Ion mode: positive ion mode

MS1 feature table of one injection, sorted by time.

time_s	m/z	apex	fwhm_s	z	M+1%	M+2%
522	143.959	2.1e1	20	-	-	-
522	117.936	1.1e1	6	-	-	-
522	156.002	7.1e0	5	-	-	-
524	139.989	2.8e1	6	-	-	-
524	274.270	1.1e1	4	-	-	-
524	165.977	8.5e0	4	-	-	-
525	112.515	1.2e1	8	-	-	-
526	241.887	2.6e1	4	-	-	-
528	143.965	1.6e1	3	-	-	-
529	184.983	2.5e1	4	-	-	-
529	111.518	2.1e1	14	-	-	-
529	169.974	1.9e1	5	-	-	-
529	165.985	8.1e0	12	-	-	-
529	100.007	1.5e1	3	-	-	-
529	117.959	1.3e1	11	-	-	-
529	149.946	7.2e0	6	-	-	-
531	111.984	2.9e1	8	-	-	-
531	184.987	2.0e1	4	-	-	-
531	140.993	1.7e1	13	-	-	-
531	142.953	8.1e0	3	-	-	-
532	114.969	1.3e1	7	-	-	-
532	112.518	1.5e1	17	-	-	-
532	103.955	6.1e0	3	-	-	-
533	241.882	2.6e1	10	-	-	-
534	159.964	2.0e1	21	-	-	-
535	139.987	3.4e1	24	-	-	-
535	137.980	1.1e1	9	-	-	-
535	112.970	9.1e0	4	-	-	-
536	154.996	4.1e1	11	-	-	-
536	303.882	1.2e1	12	-	-	-
536	236.940	9.1e0	4	-	-	-
537	143.960	2.4e1	9	-	-	-
537	126.955	7.3e0	6	-	-	-
537	100.011	1.0e1	6	-	-	-
537	130.005	7.1e0	5	-	-	-
538	241.876	2.0e1	4	-	-	-
538	144.980	8.5e0	5	-	-	-
538	243.881	8.4e0	7	-	-	-
538	182.982	3.4e1	2	-	-	-
538	112.513	1.0e1	4	-	-	-
539	169.978	2.5e1	30	-	-	-
540	117.959	1.6e1	4	-	-	-
540	153.979	1.0e1	3	-	-	-
540	111.516	2.0e1	4	-	-	-
540	113.015	9.2e0	4	-	-	-
541	201.006	2.5e1	9	-	-	-
541	171.993	1.4e1	3	-	-	-
542	111.983	2.8e1	7	-	-	-
542	182.985	3.1e1	6	-	-	-
543	111.519	2.2e1	20	-	-	-
543	242.888	6.1e0	6	-	-	-
543	130.003	9.0e0	5	-	-	-
544	184.984	2.3e1	8	-	-	-
544	112.956	2.0e1	3	-	-	-
544	142.959	1.4e1	7	-	-	-
544	275.880	8.1e0	4	-	-	-
545	791.376	1.5e1	4	-	-	-
545	405.198	1.5e1	4	-	-	-
546	488.260	2.1e1	5	-	-	-
546	489.111	1.4e1	5	-	-	-
546	489.238	1.1e1	4	-	-	-
546	281.097	1.7e1	6	-	-	-
547	486.091	3.4e1	4	-	-	-
547	102.092	1.9e1	5	-	-	-
547	488.111	9.1e0	4	-	-	-
547	386.199	9.1e0	3	-	-	-
547	101.071	6.9e0	3	-	-	-
547	111.980	3.4e1	12	-	-	-
547	434.237	1.4e1	6	-	-	-
548	185.976	1.0e1	5	-	-	-
548	201.005	2.6e1	4	-	-	-
548	169.980	2.4e1	5	-	-	-
548	102.090	2.0e1	12	-	-	-
548	126.958	9.1e0	8	-	-	-
548	144.985	6.1e0	3	-	-	-
549	467.225	2.3e1	4	-	-	-
549	100.007	1.1e1	6	-	-	-
549	113.012	7.1e0	3	-	-	-
549	117.956	1.5e1	4	-	-	-
551	101.071	6.1e0	5	-	-	-
551	182.982	3.4e1	5	-	-	-
551	111.984	2.2e1	4	-	-	-
551	158.000	1.5e1	5	-	-	-
551	142.961	9.1e0	5	-	-	-
552	154.996	4.2e1	5	-	-	-
553	115.965	2.7e1	19	-	-	-
553	169.978	1.6e1	3	-	-	-
553	201.009	2.5e1	4	-	-	-
553	143.957	2.0e1	15	-	-	-
555	143.964	1.7e1	5	-	-	-
555	147.967	8.1e0	7	-	-	-
556	112.959	2.2e1	7	-	-	-
556	145.934	1.9e1	4	-	-	-
557	140.995	1.1e1	13	-	-	-
557	145.957	1.0e1	5	-	-	-
557	282.910	8.1e0	3	-	-	-
557	113.015	1.4e1	20	-	-	-
559	157.993	1.1e1	5	-	-	-
560	117.962	1.8e1	15	-	-	-
560	154.996	3.5e1	10	-	-	-
